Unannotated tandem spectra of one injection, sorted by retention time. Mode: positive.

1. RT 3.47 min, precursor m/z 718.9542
113.058:13 133.086:46 134.086:11 177.111:14 181.049:26 195.121:14 199.096:12 283.173:15 325.090:15 343.106:12 437.237:26 463.251:13 525.294:13 673.243:15 707.918:33 708.420:12 710.402:17 710.903:15 715.332:12 716.437:100 716.937:68 717.437:58

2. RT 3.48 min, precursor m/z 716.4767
111.041:30 113.060:30 133.085:83 181.050:100 239.149:32 305.156:45 331.151:35 343.102:38 349.185:34 375.203:28 393.212:27 437.238:28 481.266:44 525.289:57 569.306:27 673.249:80 707.911:49 708.426:41 708.924:32 710.897:46 713.071:37 714.434:27

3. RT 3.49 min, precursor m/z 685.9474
133.085:100 134.092:28 157.083:28 177.110:44 196.135:28 199.094:38 217.108:38 243.121:50 261.128:27 287.145:28 305.155:26 327.204:26 331.173:36 349.184:33 393.212:45 437.234:34 481.256:40 569.321:53 632.890:26 677.398:48 677.899:67 678.387:29

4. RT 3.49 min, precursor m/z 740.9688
133.087:19 155.070:7 177.112:9 287.152:7 305.163:7 349.184:7 375.198:8 393.211:8 419.228:6 437.233:9 459.286:9 481.268:7 525.289:8 569.309:9 613.345:8 729.934:15 730.435:8 730.940:10 732.411:8 738.450:100 738.951:67 739.452:48

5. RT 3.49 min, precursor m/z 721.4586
133.085:20 177.113:7 181.048:6 243.122:6 261.133:5 331.166:5 349.182:10 393.207:14 437.238:6 438.237:4 463.250:4 481.267:8 673.250:6 709.431:5 710.398:21 710.903:8 711.404:5 711.892:5 718.381:26 718.912:100 719.415:83 719.916:42

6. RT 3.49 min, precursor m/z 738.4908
133.086:100 155.070:21 173.078:23 177.113:20 221.113:19 221.135:33 261.132:25 283.178:27 327.204:20 343.184:18 349.182:38 393.210:40 437.235:39 481.260:51 525.295:49 569.318:27 613.342:23 729.934:83 730.440:37 731.940:20 732.414:44 736.915:21

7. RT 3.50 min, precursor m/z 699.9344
113.058:8 117.090:6 133.085:41 155.072:8 177.112:17 243.120:6 283.178:7 287.150:8 327.200:7 331.176:8 437.235:9 459.292:8 481.257:10 525.292:7 688.387:8 696.371:16 696.898:100 697.247:24 697.402:64 697.900:33 698.247:9 698.406:10

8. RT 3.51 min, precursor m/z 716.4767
133.086:100 137.058:19 177.112:24 195.123:20 239.150:22 261.131:17 287.150:22 305.157:27 349.181:34 393.208:41 437.237:39 481.260:39 525.287:42 569.309:27 699.408:17 707.920:76 708.422:36 708.925:37 709.419:23 710.396:62 710.901:42 711.390:19

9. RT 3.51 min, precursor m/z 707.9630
95.051:17 133.086:100 134.087:16 135.076:15 177.109:46 221.135:26 243.118:19 365.138:26 366.144:17 393.207:24 437.237:27 463.268:21 481.260:16 482.261:28 525.290:16 699.415:37 699.913:27 700.412:16 704.382:17 704.893:20 705.893:16 706.372:17

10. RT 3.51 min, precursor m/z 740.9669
133.086:96 155.068:28 177.114:28 199.096:18 221.135:20 239.147:23 261.131:23 287.150:27 349.189:34 393.213:32 437.240:24 481.261:30 482.264:20 525.294:25 729.942:29 730.441:20 732.417:18 738.450:100 738.844:41 738.944:62 739.346:25 739.453:79

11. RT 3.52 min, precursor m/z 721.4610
133.085:42 134.087:8 137.059:8 155.071:8 177.113:8 181.049:6 305.161:6 349.183:11 393.209:8 437.237:9 481.259:14 525.287:10 677.891:7 709.425:6 710.402:12 710.891:9 717.934:11 718.380:23 718.912:100 719.415:100 719.600:7 719.914:36

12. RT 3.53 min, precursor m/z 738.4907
131.070:35 133.087:100 155.070:18 177.112:36 195.122:26 199.094:24 243.117:23 283.171:15 305.158:30 331.172:25 349.182:28 375.201:20 393.210:48 419.231:19 437.235:36 481.265:40 565.288:17 729.936:76 730.439:40 730.936:24 732.418:42 732.915:38

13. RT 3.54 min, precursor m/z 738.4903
133.086:100 177.113:17 261.132:18 283.178:18 287.148:25 327.195:21 349.182:22 393.209:21 394.212:23 419.224:18 437.237:32 438.242:18 481.261:29 525.293:35 569.314:21 613.345:22 635.318:25 729.936:93 730.435:52 730.933:27 732.418:51 732.915:37

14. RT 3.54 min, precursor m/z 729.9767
95.048:39 99.045:35 111.046:35 133.085:100 170.124:29 177.113:55 195.118:30 243.125:32 283.171:39 287.149:31 305.162:29 327.199:32 343.108:29 349.188:41 375.200:57 437.232:70 481.263:66 525.295:43 632.866:37 721.924:31 722.423:32 728.403:34

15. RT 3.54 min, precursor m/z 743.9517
133.086:12 217.106:3 305.157:4 393.210:9 437.232:8 481.265:6 482.270:4 525.286:11 569.317:7 613.349:4 697.342:3 731.455:3 732.412:12 732.911:6 733.411:6 740.203:5 740.394:12 740.926:100 741.427:75 741.664:3 741.931:44 742.432:15

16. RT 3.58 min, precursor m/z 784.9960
131.073:6 133.085:32 155.070:6 177.112:9 195.120:8 221.137:10 243.120:7 305.157:9 327.201:6 393.209:8 437.240:12 481.261:8 525.287:11 569.311:6 635.320:7 773.965:7 774.460:9 776.951:8 782.477:100 782.977:75 783.252:9 783.477:42

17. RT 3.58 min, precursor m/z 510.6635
111.046:30 133.086:100 155.072:17 177.112:54 195.119:22 221.137:36 239.148:30 265.164:22 283.173:41 313.851:20 327.198:25 331.176:14 357.878:18 415.253:31 459.279:33 495.957:38 496.294:31 501.965:48 502.305:16 503.290:32 507.304:50 508.967:61

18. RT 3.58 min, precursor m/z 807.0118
133.086:59 211.169:15 221.138:17 261.122:14 327.199:22 371.223:13 419.232:21 481.256:26 525.287:18 569.314:25 613.347:19 765.931:12 795.219:13 795.978:12 796.988:14 798.451:17 798.947:16 799.451:13 804.487:86 804.988:69 805.394:14 805.490:100

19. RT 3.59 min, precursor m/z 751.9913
89.062:38 133.085:100 134.087:68 155.086:42 205.095:40 227.151:40 307.161:52 366.210:40 433.231:42 437.247:90 481.272:90 507.317:55 538.327:47 544.939:52 557.349:48 589.269:42 595.318:57 613.339:53 617.253:45 673.851:45 749.927:55 750.424:40

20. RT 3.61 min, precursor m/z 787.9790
133.085:17 134.089:10 137.063:8 155.074:7 177.117:13 195.114:11 239.151:6 365.132:8 393.213:10 419.224:6 437.235:8 525.281:20 569.315:8 765.447:7 776.449:12 776.956:7 784.414:9 784.955:83 785.453:100 785.735:7 785.958:33 786.454:24

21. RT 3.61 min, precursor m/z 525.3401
133.086:100 177.113:50 195.121:19 221.138:32 239.148:23 265.163:17 283.176:27 287.147:11 327.201:28 328.204:11 371.226:18 415.255:26 416.256:13 459.281:22 496.293:13 503.306:24 510.971:17 516.311:15 517.967:14 521.982:18 523.283:21 523.632:33

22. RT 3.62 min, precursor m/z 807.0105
131.071:6 133.086:38 177.111:13 195.126:8 199.098:6 217.106:7 261.131:7 287.147:8 313.177:6 327.196:7 349.184:8 393.214:13 437.240:10 525.287:13 569.306:6 570.316:7 795.969:10 798.953:9 799.449:7 804.487:100 804.989:84 805.490:35

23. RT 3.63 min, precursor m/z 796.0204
91.048:24 107.088:27 117.089:35 133.067:25 133.086:100 160.121:25 173.096:25 177.113:76 195.128:42 243.053:25 349.176:58 365.226:24 375.209:35 393.213:27 406.262:24 437.242:25 481.263:28 576.622:26 710.801:25 720.916:40 783.670:25 787.472:28

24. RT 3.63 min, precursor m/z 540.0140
133.085:100 177.111:44 178.118:14 195.121:20 221.137:19 265.162:18 283.177:35 327.203:20 371.227:33 415.256:22 416.922:19 470.775:15 525.305:24 525.650:16 531.643:19 532.638:29 532.965:24 536.664:31 536.996:25 537.333:20 537.957:24 538.310:48

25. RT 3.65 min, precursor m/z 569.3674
133.086:65 177.111:35 221.137:13 239.145:13 261.131:16 327.200:14 331.177:16 372.223:14 415.253:17 437.243:13 463.251:13 560.336:34 560.673:23 561.010:27 561.329:19 561.992:17 562.320:26 562.652:13 566.013:56 566.345:38 566.675:23 567.666:100

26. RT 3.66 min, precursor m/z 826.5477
133.084:100 156.078:22 168.111:22 177.109:50 227.143:23 277.128:23 335.183:22 349.182:24 393.206:29 419.224:42 437.239:28 450.301:25 463.255:22 481.264:36 525.289:31 569.313:22 571.308:24 613.333:22 630.707:25 704.243:24 734.724:22 818.490:37

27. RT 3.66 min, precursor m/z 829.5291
133.087:32 175.097:13 177.112:20 183.119:10 210.119:10 248.147:10 255.162:11 267.161:10 331.175:13 393.210:23 523.273:12 569.312:15 613.346:15 657.355:11 701.376:11 817.990:13 818.501:16 820.958:15 826.503:54 827.002:100 827.505:77 828.010:31

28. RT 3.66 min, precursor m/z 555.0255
113.060:35 133.087:64 177.111:53 221.139:43 222.140:22 239.150:25 283.175:31 343.200:25 371.225:30 415.251:40 525.290:25 539.990:23 545.651:31 546.328:29 546.659:30 547.318:47 547.647:29 551.336:55 552.004:27 552.636:36 552.984:100 553.325:55

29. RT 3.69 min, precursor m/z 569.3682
133.085:69 177.113:100 221.137:42 247.087:31 327.198:47 371.224:39 401.906:31 407.232:37 415.257:28 445.932:33 540.319:30 554.679:36 554.990:28 560.664:86 561.983:30 562.330:42 566.012:77 566.347:76 566.670:35 567.028:28 567.312:47 567.660:99

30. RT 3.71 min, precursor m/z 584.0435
133.086:100 177.110:55 221.135:35 239.150:20 265.165:23 331.174:25 365.134:21 401.898:22 503.307:44 547.337:20 569.333:23 569.670:24 570.009:20 575.011:19 575.671:22 576.666:33 577.326:28 580.692:32 581.018:41 581.356:67 581.985:34 582.339:75

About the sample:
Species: Homo sapiens
Instrument: maXis
Material: skin swab
Dataset: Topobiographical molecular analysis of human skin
